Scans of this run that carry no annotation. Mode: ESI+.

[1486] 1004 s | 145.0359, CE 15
103.952 6
104.009 100
105.954 6
106.006 4
112.955 8
119.048 5
123.017 12

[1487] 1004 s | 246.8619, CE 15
100.927 45
112.901 8
116.918 11
117.006 14
118.940 10
132.904 14
134.910 15
134.915 11
142.945 10
144.917 100
147.901 13
148.077 14
149.905 39
149.911 17
150.912 11
156.895 8
158.969 9
160.909 12
162.904 24
165.911 39
166.955 10
167.918 10
170.933 12
173.957 15
174.899 7
178.920 9
178.925 18
180.919 7
182.932 14
187.908 24
188.907 92
188.943 9
190.871 8
206.922 14
211.262 8
224.933 11

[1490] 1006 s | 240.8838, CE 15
118.067 84
120.965 27
124.956 31
128.949 44
132.063 42
132.907 27
134.912 100
138.126 31
140.956 29
142.917 65
144.866 27
145.049 47
149.981 58
153.985 45
156.940 25
158.930 51
162.950 27
166.966 49
171.080 80
180.035 35
181.985 49
182.006 69
182.011 39
182.085 80
182.982 91
184.917 91
185.040 38
188.143 35
189.912 55
205.957 44
234.945 27

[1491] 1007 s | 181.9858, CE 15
100.955 43
102.998 37
104.071 96
105.070 51
122.944 55
122.949 86
122.962 73
122.982 47
130.898 100
135.002 31
140.954 75
140.964 51
146.022 31

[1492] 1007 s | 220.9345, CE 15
106.066 8
109.865 90
118.918 78
119.923 21
120.953 31
122.946 23
122.951 100
130.898 10
132.965 16
133.937 8
134.912 22
135.868 15
137.965 12
138.958 21
138.964 23
140.957 85
145.916 10
147.909 8
148.909 15
151.099 58
158.969 15
162.904 13
165.912 25
170.087 18
179.920 8
180.919 23
181.985 22
187.938 13
198.929 15
203.059 16
207.031 31
208.085 11

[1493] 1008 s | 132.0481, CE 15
109.050 25
115.055 44
118.568 14
121.461 62
127.734 100

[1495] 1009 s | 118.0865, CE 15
103.915 10
104.007 8
105.096 23
107.042 10
118.086 100

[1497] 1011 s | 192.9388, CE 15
104.960 56
107.049 44
107.105 16
109.991 39
111.984 16
113.950 30
113.965 100
114.947 52
121.079 31
122.964 17
132.907 17
132.967 72
138.963 20
146.922 30
154.979 57
160.004 39
166.051 18
168.966 49

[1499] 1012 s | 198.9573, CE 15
102.944 8
106.945 10
106.949 10
114.945 15
116.946 6
120.953 41
122.943 24
122.950 59
138.963 13
140.958 100
141.957 14
142.957 10
152.160 7
152.951 10
152.956 5
156.975 11
158.969 20
160.979 12
181.991 8
185.096 10
186.100 7

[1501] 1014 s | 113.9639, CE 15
103.414 100

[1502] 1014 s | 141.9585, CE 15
102.010 15
102.014 25
104.009 100
113.030 26
120.024 15
135.149 14

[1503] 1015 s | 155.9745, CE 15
109.064 53
113.965 100
116.029 35
116.057 47
130.052 50
131.088 50
132.955 52
142.067 44

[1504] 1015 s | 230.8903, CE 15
100.949 16
105.955 18
107.889 31
110.953 46
116.942 28
118.939 23
122.910 15
124.956 22
126.930 24
128.910 31
128.920 15
128.947 100
130.900 43
132.904 30
134.096 17
136.928 38
142.928 40
144.865 50
145.911 15
148.908 33
149.911 17
150.909 24
150.965 20
152.901 72
157.087 37
160.938 14
160.953 18
164.929 19
167.088 17
170.061 18
174.169 20
188.082 16
190.946 55
191.127 18
195.241 43
214.072 27

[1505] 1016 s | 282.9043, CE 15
109.943 27
120.926 23
126.880 22
130.893 22
134.098 41
146.969 26
171.081 56
171.864 41
178.881 28
178.906 56
180.887 51
180.904 31
181.861 46
181.866 26
184.927 42
192.872 38
194.877 38
194.893 23
196.917 90
198.910 37
198.942 100
201.943 22
204.911 23
206.901 73
207.877 29
209.886 36
212.892 36
214.927 23
222.892 50
224.900 22
226.911 73
228.865 26
228.880 29
235.044 27
255.087 44
266.886 26

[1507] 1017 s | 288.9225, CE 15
101.063 21
112.897 23
116.872 39
116.921 18
128.871 26
132.941 17
142.114 100
148.936 21
157.878 38
162.906 74
164.918 20
168.922 52
172.862 58
178.064 26
184.179 38
186.919 27
188.907 73
194.877 17
197.254 21
200.912 21
201.889 32
202.926 17
209.894 23
213.898 18
214.828 22
224.929 24
226.911 23
228.785 29
231.885 17
247.032 40
249.046 22
264.988 34
269.029 21
269.876 28
272.893 33
284.318 19

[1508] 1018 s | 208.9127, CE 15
104.953 38
105.034 21
107.087 18
116.944 20
120.957 19
122.948 53
122.963 31
122.970 54
124.958 14
132.905 100
134.894 31
138.963 38
140.959 45
140.973 13
145.047 20
148.908 20
149.906 32
150.913 22
153.909 29
158.069 15
165.977 36
167.075 54
167.913 16
168.923 16
170.962 39
198.919 26

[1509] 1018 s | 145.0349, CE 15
102.033 59
102.994 80
103.993 29
104.009 100
105.956 27
106.002 41
121.005 42
129.022 53
129.068 56
139.116 37

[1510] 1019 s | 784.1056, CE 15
194.137 46
235.126 25
253.104 27
257.053 28
280.855 20
308.865 49
422.764 23
476.723 29
535.130 24
544.209 20
554.695 30
559.709 33
564.792 68
575.538 28
586.422 47
598.951 66
601.264 24
601.594 23
611.692 41
622.726 20
635.986 100
648.820 22
651.913 43
672.251 32
672.703 20
686.582 29
691.618 30
692.620 22
695.614 22
701.640 27
701.686 20
721.584 23
747.011 27
757.300 27
758.745 37
759.719 42

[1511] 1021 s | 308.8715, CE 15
104.992 25
108.046 93
110.903 34
118.973 35
122.983 25
153.900 29
154.063 40
155.068 32
156.076 32
156.086 35
169.926 32
176.927 30
182.911 25
192.871 35
192.906 45
193.933 29
200.835 24
202.858 37
204.097 25
204.901 37
206.891 30
209.873 37
210.886 49
214.928 25
220.865 25
221.867 26
224.861 33
224.914 100
228.891 25
234.884 45
235.878 27
246.110 65
250.915 47
268.889 42
269.999 56
275.161 36

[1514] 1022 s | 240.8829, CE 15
112.898 17
115.978 44
118.918 34
127.865 39
128.061 32
129.902 27
133.914 24
134.912 20
135.922 21
136.876 22
138.017 68
139.073 21
140.843 22
144.894 28
147.903 22
153.912 34
155.060 22
158.983 56
165.912 57
167.867 92
168.913 59
169.028 34
173.000 48
174.091 40
178.079 24
182.934 16
187.067 23
195.230 64
205.931 100
206.908 38
207.085 26
222.188 29
232.043 32

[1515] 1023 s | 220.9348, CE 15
113.962 17
118.913 27
118.917 100
120.953 87
120.957 32
122.950 45
124.075 23
134.913 29
138.017 51
138.058 26
138.967 22
139.975 33
140.941 16
140.957 49
140.963 68
141.968 15
144.918 16
152.926 31
154.889 20
156.978 15
158.972 28
162.909 16
162.976 36
176.955 20
179.988 25
180.916 16
181.982 40
182.976 19
182.984 23
191.004 20
197.877 27
200.982 42

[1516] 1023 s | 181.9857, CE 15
100.892 43
104.009 80
113.964 41
118.942 80
120.954 100
122.942 35
126.034 33
126.996 87
133.030 89
137.915 46
141.955 43
145.007 65
154.055 37
165.067 39
167.083 36

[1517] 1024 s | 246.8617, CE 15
100.926 29
110.905 12
112.901 25
116.920 27
118.917 22
130.905 10
132.901 10
134.911 23
143.915 12
144.918 53
147.899 13
147.908 13
148.921 10
149.907 28
158.914 12
160.910 13
162.901 13
164.941 16
165.916 11
167.920 12
178.922 16
180.922 18
187.908 18
188.905 100
189.041 11
189.142 13
189.906 12
192.976 13
202.091 10
204.930 9
206.919 62
206.955 10
207.030 15
208.911 17
224.927 21
232.076 12

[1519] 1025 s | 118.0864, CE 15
109.434 27
118.086 100

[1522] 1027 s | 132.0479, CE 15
132.046 100

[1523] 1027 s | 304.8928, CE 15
112.923 24
114.880 28
116.922 24
126.975 70
128.873 78
148.910 23
152.902 36
156.864 34
156.898 26
162.866 36
162.908 42
172.862 100
174.859 29
183.890 22
194.879 43
196.878 52
201.139 32
201.831 34
203.892 45
204.838 29
204.898 22
207.883 45
212.860 26
226.916 70
227.868 35
227.880 26
234.910 27
242.937 27
245.876 42
246.865 21
254.859 29
255.855 21
260.857 25
262.896 38
268.873 28
282.901 32

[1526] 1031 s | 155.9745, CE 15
113.963 100
114.947 36
117.059 69
142.949 57

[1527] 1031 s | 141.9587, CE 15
102.012 54
102.017 10
103.957 48
104.011 100

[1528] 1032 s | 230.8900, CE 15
120.954 19
121.969 28
128.944 100
132.902 44
133.906 19
134.894 34
140.954 26
142.980 19
144.919 24
146.974 31
150.911 27
152.951 24
156.884 27
160.979 16
164.926 39
166.918 14
172.902 22
172.934 48
173.938 16
174.866 14
175.918 18
175.941 16
183.922 14
187.086 17
190.108 38
190.113 20
190.945 24
190.976 44
192.958 33
193.927 19
197.893 27
198.931 36
204.089 17
209.029 31
214.877 21
216.946 18

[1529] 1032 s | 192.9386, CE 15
104.958 36
107.049 33
108.960 22
113.966 23
114.950 29
116.920 32
122.962 16
132.906 21
132.959 100
134.018 16
134.894 21
134.963 78
136.932 22
138.960 24
144.957 20
147.928 16
150.958 44
151.114 29
152.902 18
152.972 39
155.069 34
158.960 20
177.915 32
178.894 16

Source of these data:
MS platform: Waters SYNAPT G2-S
